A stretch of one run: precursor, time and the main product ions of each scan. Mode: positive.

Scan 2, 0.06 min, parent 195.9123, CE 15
m/z (Th)	70.9201	78.9863	86.9253	105.0424	108.0553	116.9863	120.9528	122.9509	127.0837	134.1700	135.0424	136.9275	138.9512	138.9617	139.9504	139.9629	139.9680	140.9472	157.8310	157.9344	171.0329	178.1273
intensity	413	1000	270	649	698	238	698	222	349	540	333	302	316	714	302	489	385	413	284	333	286	460

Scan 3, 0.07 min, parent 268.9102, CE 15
m/z (Th)	132.9046	133.9135	133.9896	135.9776	146.0707	148.9192	150.9144	155.8611	165.9227	170.0946	171.8581	182.9387	186.1776	187.8523	192.8681	192.8753	205.8654	210.8816	212.8738	213.8849	222.8858	223.8893
intensity	1000	141	135	129	127	141	116	129	214	178	147	172	190	129	577	173	147	662	306	129	129	361

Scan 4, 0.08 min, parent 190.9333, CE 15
m/z (Th)	54.9357	97.9621	116.9343	132.9029	164.2025
intensity	203	243	311	270	1000

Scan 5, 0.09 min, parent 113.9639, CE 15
m/z (Th)	108.1708
intensity	1000

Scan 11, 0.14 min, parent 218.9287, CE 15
m/z (Th)	84.9600	87.9697	115.0568	117.0569	128.0621	133.9073	136.9340	149.9090	151.0051	151.9223	154.8591	163.0519	163.8874	168.9239	171.9108	177.0704	180.9863	189.8676	204.0898	205.0870	207.0317	210.8683
intensity	295	330	382	278	330	461	1000	399	243	780	243	413	347	971	676	555	382	260	416	243	312	486

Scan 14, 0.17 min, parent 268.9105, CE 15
m/z (Th)	94.8700	95.9008	118.9241	138.0381	150.9163	158.0935	165.9107	167.9173	171.8581	183.1764	188.1033	188.9103	190.9346	207.9021	210.8790	212.8666	216.9150	227.8797	240.9308	252.0692	259.8950	263.2571
intensity	245	317	266	470	735	582	276	592	368	337	337	368	306	368	1000	480	388	276	511	266	327	255

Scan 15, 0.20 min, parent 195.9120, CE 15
m/z (Th)	74.9371	77.9348	89.9394	118.9217	125.0720	136.9310	138.9520	138.9640	142.9365	156.9754	165.0708
intensity	560	253	225	333	533	280	347	1000	480	399	227

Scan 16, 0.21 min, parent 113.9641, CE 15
m/z (Th)	63.9579
intensity	1000

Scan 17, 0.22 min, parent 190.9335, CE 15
m/z (Th)	55.9344	124.9550	132.9024	132.9070	135.0800	146.8947	150.9124	151.9213	159.9189	166.9319	168.9232
intensity	352	685	1000	848	555	259	999	352	481	629	407

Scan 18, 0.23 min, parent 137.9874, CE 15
m/z (Th)	96.9632
intensity	1000

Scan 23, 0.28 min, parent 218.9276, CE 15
m/z (Th)	118.9203	120.9529	122.0571	128.0621	133.9134	133.9727	134.9015	136.9183	136.9238	136.9315	138.9305	150.9144	163.0338	169.9324	176.9320	182.9813	187.1603
intensity	890	249	235	593	593	261	309	190	144	1000	498	273	582	222	380	546	285

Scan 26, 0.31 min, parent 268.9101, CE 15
m/z (Th)	61.9344	112.8987	114.8587	124.8815	132.9043	148.9240	156.8895	168.9236	170.9253	173.8702	173.8897	176.9005	179.8869	181.9205	183.8592	190.8677	192.8723	210.8813	211.8761	212.8742	216.8840	244.7392
intensity	83	206	79	73	88	105	118	75	132	110	123	224	158	114	126	145	197	1000	118	237	154	79

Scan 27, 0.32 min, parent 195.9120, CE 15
m/z (Th)	133.0157	133.9071	136.9221	138.9511	138.9644	139.9628	153.9100	156.8906	184.1289
intensity	330	205	182	443	1000	375	284	364	193

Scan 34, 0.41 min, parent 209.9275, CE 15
m/z (Th)	60.9881	104.9595	118.9221	120.9561	123.0447	132.9054	133.0753	140.9574	149.9043	149.9092	150.9047	150.9095	150.9177	150.9864	151.0896	151.8994	151.9045	167.9162	168.9232	182.0948	187.9145	192.9498
intensity	298	402	276	171	156	1000	171	216	485	521	360	167	300	194	192	146	167	402	383	149	179	350

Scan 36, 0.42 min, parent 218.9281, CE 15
m/z (Th)	123.0985	124.8985	127.8862	127.8946	131.9160	132.9033	133.9102	142.0660	143.0750	158.9255	166.9152	168.9281	174.9055	204.2436	209.8703
intensity	234	234	219	234	234	703	547	234	578	453	531	484	1000	297	436

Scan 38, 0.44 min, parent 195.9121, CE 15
m/z (Th)	80.9288	80.9937	94.9070	129.8761	129.9776	136.0471	137.8927	139.9964	140.9688	141.9947	150.9109	151.9261	153.9154	171.9812	175.8505	176.0520	178.8439	181.1164	183.1657	184.1113	189.0957	191.0194
intensity	433	299	209	253	925	403	1000	239	299	269	209	313	418	313	239	284	296	506	299	239	866	343

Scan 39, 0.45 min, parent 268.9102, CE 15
m/z (Th)	75.9181	138.9614	139.8687	149.9096	149.9259	150.9152	172.8867	172.9168	174.9802	182.9356	186.8872	192.8704	195.9164	209.8722	209.9367	210.8273	210.8805	210.8931	212.8761	212.9414	230.1391	246.9016
intensity	597	887	355	952	319	693	436	500	500	500	339	613	320	613	321	355	1000	339	452	436	564	500

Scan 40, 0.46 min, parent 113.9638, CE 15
m/z (Th)	72.9370
intensity	1000

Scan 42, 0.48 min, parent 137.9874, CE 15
m/z (Th)	86.3853
intensity	1000

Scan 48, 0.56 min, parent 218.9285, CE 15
m/z (Th)	82.0122	115.0542	133.1012	133.9100	142.9180	146.0968	148.9114	150.1066	150.9158	159.9525	163.9147	174.0999	217.0860
intensity	291	836	380	1000	305	467	382	600	273	364	345	600	491

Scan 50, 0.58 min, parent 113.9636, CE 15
m/z (Th)	63.0868	76.0269	77.9007	81.8991	82.0139	102.0837	102.9604
intensity	728	339	339	576	983	695	1000

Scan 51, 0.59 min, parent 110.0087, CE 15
m/z (Th)	76.9148
intensity	1000

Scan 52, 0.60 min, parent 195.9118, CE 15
m/z (Th)	95.1306	113.9626	116.0536	120.9533	126.9008	127.9028	139.9487	142.1041	149.9828	173.0843	184.8291
intensity	250	359	207	424	217	217	239	543	457	163	1000

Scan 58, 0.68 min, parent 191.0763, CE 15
m/z (Th)	107.0494	191.0759
intensity	185	1000

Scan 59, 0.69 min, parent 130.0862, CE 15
m/z (Th)	62.5959	130.0876
intensity	500	1000

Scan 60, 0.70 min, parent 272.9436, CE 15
m/z (Th)	137.3250	166.4763	167.0896	240.0021	258.1858
intensity	740	320	300	300	1000

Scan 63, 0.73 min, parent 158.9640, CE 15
m/z (Th)	57.0352	75.1094	75.9757	85.0266	102.0938	103.0388
intensity	166	265	556	120	504	1000

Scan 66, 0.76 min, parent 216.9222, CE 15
m/z (Th)	93.0336	112.1138	133.0660	159.0500	174.0307	177.0445	180.1718
intensity	689	1000	793	724	1000	931	552

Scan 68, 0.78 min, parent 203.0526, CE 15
m/z (Th)	52.9405	54.0186	58.9958	88.1061	101.0183	101.0380	107.9743	108.1312	113.8385	113.9434	118.9611	125.1090	134.9484	140.0273	148.9019	157.9680	159.0260	162.0813	163.9737	171.9466	203.0512
intensity	306	290	709	432	242	548	339	355	371	419	823	452	693	1000	306	484	226	709	516	304	645

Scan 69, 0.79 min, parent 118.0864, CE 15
m/z (Th)	50.3493	95.4538	101.3491
intensity	423	1000	356

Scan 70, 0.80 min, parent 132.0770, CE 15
m/z (Th)	69.1687	104.0490
intensity	1000	820

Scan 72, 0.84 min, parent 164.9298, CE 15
m/z (Th)	70.9587	96.0437	124.0353	124.0884
intensity	461	385	564	1000

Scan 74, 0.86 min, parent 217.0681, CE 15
m/z (Th)	70.9541	79.0671	84.0803	85.0287	89.1018	92.0486	98.0464	98.9030	100.8887	128.0695	133.1695	136.1776	147.9306	153.0285	156.0679	160.8931	167.9777	177.1963	179.9504	194.2497	196.0058	214.0337
intensity	471	418	582	636	705	364	430	655	527	782	412	582	1000	364	836	361	455	818	364	746	382	691

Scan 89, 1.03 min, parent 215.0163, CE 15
m/z (Th)	100.9913	102.0920	113.9426	118.9218	122.9109	130.9417	135.8998	136.9309	137.9635	140.9262	154.9011	156.8699	169.9266	206.8196
intensity	1000	274	333	804	388	294	471	800	804	824	353	314	490	314

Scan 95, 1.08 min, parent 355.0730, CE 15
m/z (Th)	85.0405	86.0423	110.9748	112.0404	128.0323	137.9029	143.0462	154.9707	164.9143	177.0349	189.9291	204.0656	214.8673	221.9473	226.8612	226.8862	229.9197	232.8786	249.9499	253.8766	276.0205	355.0761
intensity	785	583	477	984	477	431	785	508	723	446	431	861	477	492	461	508	539	477	508	431	677	1000

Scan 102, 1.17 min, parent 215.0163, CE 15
m/z (Th)	78.9861	96.9627	118.8698	118.9185	126.9440	130.9318	132.9068	134.8925	135.0043	136.9335	146.0230	150.9111	150.9874	153.0138	154.9093	154.9392	170.9098	172.0218	174.1302	182.0734	188.1058	190.8518
intensity	511	787	596	915	404	400	1000	484	617	596	383	702	319	468	401	511	319	447	298	830	319	447

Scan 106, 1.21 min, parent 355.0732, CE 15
m/z (Th)	109.8744	119.9738	152.9044	159.9881	174.8737	177.0346	179.0485	208.8392	227.8795	229.8733	230.9636	250.0706	251.0613	266.0826	267.0743	289.3152	290.0501	298.7892	298.8372	309.1583	321.2453	325.1764
intensity	411	603	1000	479	452	849	562	521	589	753	411	521	765	479	452	644	479	658	891	603	630	671

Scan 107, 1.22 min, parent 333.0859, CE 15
m/z (Th)	84.0440	101.0169	110.0621	111.9587	116.9326	130.0482	130.0524	140.0161	167.0256	173.9586	185.0386	193.0594	201.9567	212.8674	212.9749	249.8738	253.9006	255.9771	258.0479	260.0445	269.8500	276.8669
intensity	993	1000	169	291	191	174	573	173	300	184	302	162	169	202	147	154	147	184	156	239	151	158

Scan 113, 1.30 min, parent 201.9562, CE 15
m/z (Th)	72.9380	95.9990	98.9753	163.8759
intensity	469	719	469	1000

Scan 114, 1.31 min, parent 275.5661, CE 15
m/z (Th)	110.9751	110.9786	111.0989	112.9566	112.9820	113.0354	113.9431	131.9742	133.9095	138.9667	138.9716	139.9737	141.0051	141.0378	156.9794	161.0163	173.0510	177.0331	201.0444	205.1134	221.0201	235.9687
intensity	1000	471	198	240	186	168	210	168	167	186	465	174	186	228	877	222	264	192	270	180	168	210

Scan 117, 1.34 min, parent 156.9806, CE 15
m/z (Th)	70.9560	76.9513	100.9315	116.0744
intensity	391	391	696	1000

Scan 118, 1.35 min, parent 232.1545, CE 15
m/z (Th)	85.0268	127.0940	132.9038	132.9452	133.9799	134.8926	134.9078	143.1350	144.9587	148.9080	150.9176	152.9081	161.1205	168.9281	173.9283	175.9157	175.9243	176.0147	179.9162	180.1710	193.9336	196.1149
intensity	1000	228	167	191	228	247	160	172	228	203	191	167	191	216	197	217	147	144	524	167	210	173

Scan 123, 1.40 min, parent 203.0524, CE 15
m/z (Th)	72.9358	96.9380	106.9109	125.0084	130.9815	133.9150	138.9663	146.9132	148.0299	161.0624	161.0974	185.8797	185.9274	188.8604	190.1170	191.8023	195.1247	196.9020
intensity	373	294	392	353	980	549	980	392	667	412	294	451	510	294	390	431	274	1000

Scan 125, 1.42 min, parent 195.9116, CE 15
m/z (Th)	74.9315	96.9609	97.9665	118.9211	120.9518	120.9555	133.9145	136.9259	136.9309	141.0690	158.9617	174.9113
intensity	509	407	352	542	1000	808	701	799	540	384	610	537

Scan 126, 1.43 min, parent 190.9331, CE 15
m/z (Th)	96.9591	130.9809	132.9023	148.0833	150.9155	151.9127	152.9007	152.9055	153.9012	175.9157	179.0632	183.9359
intensity	132	132	386	132	369	184	1000	440	132	369	290	167

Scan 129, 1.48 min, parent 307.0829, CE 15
m/z (Th)	92.0156	169.9069	173.9616	177.0330	182.0616	192.8684	208.8651	208.8834	209.8731	210.8717	210.8835	215.0483	227.8842	230.7863	231.0438	237.1524	249.8367	250.8992	251.8954	267.7865	268.1579	277.7704
intensity	27	37	29	31	33	28	27	37	1000	110	48	33	265	27	26	41	33	238	27	30	29	29

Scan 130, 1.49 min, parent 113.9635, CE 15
m/z (Th)	56.2939	96.8571
intensity	385	1000

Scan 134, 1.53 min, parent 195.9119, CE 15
m/z (Th)	56.0842	68.9636	83.0501	90.0914	93.0352	94.9439	113.9431	118.9218	120.9519	122.9472	128.0613	128.1493	131.9491	132.8973	136.9304	138.9676	139.1434	140.9228	152.0662	161.9129	187.0317	191.0939
intensity	333	976	577	333	397	688	599	1000	754	554	333	820	684	488	554	732	466	466	665	355	355	887

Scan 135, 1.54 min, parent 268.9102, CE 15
m/z (Th)	69.9728	84.9481	115.9516	119.0383	137.0414	137.0464	138.0487	150.9167	166.9313	167.9865	172.8237	192.8692	198.9301	201.0303	208.8519	210.8800	212.8685	213.8773	228.8912	228.9267	230.8278	250.9148
intensity	263	263	545	380	542	528	351	482	282	360	214	292	389	243	204	370	1000	282	448	331	214	234

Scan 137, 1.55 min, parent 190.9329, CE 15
m/z (Th)	92.0245	97.9028	107.0490	132.9034	134.8935	134.9420	135.0425	150.9131	150.9169	170.9109
intensity	216	203	203	1000	230	243	297	797	588	446

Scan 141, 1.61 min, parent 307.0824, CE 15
m/z (Th)	129.0696	132.9061	134.8939	155.0785	162.0207	187.9177	192.8718	207.8745	207.8791	209.8735	210.8732	210.8808	211.8823	227.8840	228.8811	229.8865	231.0418	245.8981	248.9035	250.9002	251.8934	268.9109
intensity	34	45	31	46	41	31	91	43	125	1000	59	97	48	471	37	37	63	81	42	281	50	181

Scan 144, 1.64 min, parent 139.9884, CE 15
m/z (Th)	96.0762	114.1288	115.0567
intensity	432	1000	432

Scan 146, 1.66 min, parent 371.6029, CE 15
m/z (Th)	84.0445	86.0062	94.0661	105.9552	109.0513	109.9272	118.9454	123.9754	130.0515	133.9917	162.0250	165.8176	168.0627	177.0312	192.8994	215.0506	231.0396	235.0189	259.8047	283.3456	297.1032	336.7337
intensity	575	601	460	460	695	507	458	919	613	601	613	471	471	480	648	507	1000	587	825	766	542	648

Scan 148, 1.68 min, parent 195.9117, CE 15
m/z (Th)	94.9439	107.0481	136.0474	136.9333	138.9523	138.9619	156.9562	183.1337
intensity	339	258	323	258	226	1000	270	420

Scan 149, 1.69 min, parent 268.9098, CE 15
m/z (Th)	122.9115	132.9027	133.9118	136.0625	145.9345	148.8978	149.9105	150.0677	155.8589	159.8940	165.9191	176.2289	183.1849	185.9069	194.8603	204.9225	209.8659	210.8837	212.8711	228.8887	228.9348	245.8666
intensity	170	134	134	1000	134	180	222	144	196	175	155	139	516	294	222	139	242	180	432	150	206	217

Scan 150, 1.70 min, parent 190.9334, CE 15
m/z (Th)	72.9354	90.9038	91.0541	104.9611	107.0484	115.9674	124.9530	125.9066	129.9069	132.9046	133.8947	134.8933	135.0424	150.9107	152.9006
intensity	214	131	170	170	534	170	134	232	134	643	170	1000	160	259	134

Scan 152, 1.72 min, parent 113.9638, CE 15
m/z (Th)	68.9544	70.8769	70.9947	77.0098	78.9998	80.0862	84.8778
intensity	1000	765	784	505	347	941	431

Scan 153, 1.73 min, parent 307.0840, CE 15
m/z (Th)	84.0454	116.0199	160.8530	172.8851	177.1435	192.8597	192.8687	207.7673	209.8722	210.8747	212.8709	215.0473	225.8894	227.8771	227.8852	229.8797	245.8948	248.9044	250.8994	259.9155	268.9070	268.9131
intensity	30	26	28	24	28	27	64	30	1000	52	29	30	30	49	181	29	28	53	248	31	33	29

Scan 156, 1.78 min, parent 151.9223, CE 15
m/z (Th)	55.0300	108.0154	130.9544	134.1033	136.0146	136.0192
intensity	367	440	271	1000	770	349

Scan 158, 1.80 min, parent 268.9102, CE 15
m/z (Th)	59.0487	62.8948	88.8937	128.9788	140.8686	141.0537	150.8720	152.9095	157.8940	157.9700	157.9758	165.0553	178.9097	207.8416	210.8817	212.1709	228.8928	239.2316	244.2189	249.9734	255.0445	263.0059
intensity	596	638	633	745	766	660	724	702	656	878	729	660	681	1000	809	915	702	702	830	979	617	936

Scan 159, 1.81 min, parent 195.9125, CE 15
m/z (Th)	108.1312	111.8692	118.9194	118.9236	120.9422	120.9520	127.9931	132.9035	135.9445	136.9304	139.8658	140.9248	145.0350	156.0801	181.9909	188.8673
intensity	544	643	626	802	476	786	381	571	786	476	333	619	1000	405	357	595

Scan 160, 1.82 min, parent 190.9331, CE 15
m/z (Th)	68.9735	91.0545	93.0534	105.9604	107.0521	140.0502	146.0631	150.9177	152.9001	168.9173	173.9247	178.8736
intensity	672	776	362	568	1000	431	328	569	309	396	414	259

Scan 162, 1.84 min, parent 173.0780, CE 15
m/z (Th)	101.9400	112.9565	115.0536	121.0426	138.0238
intensity	368	290	1000	315	386

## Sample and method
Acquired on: Waters SYNAPT G2-S
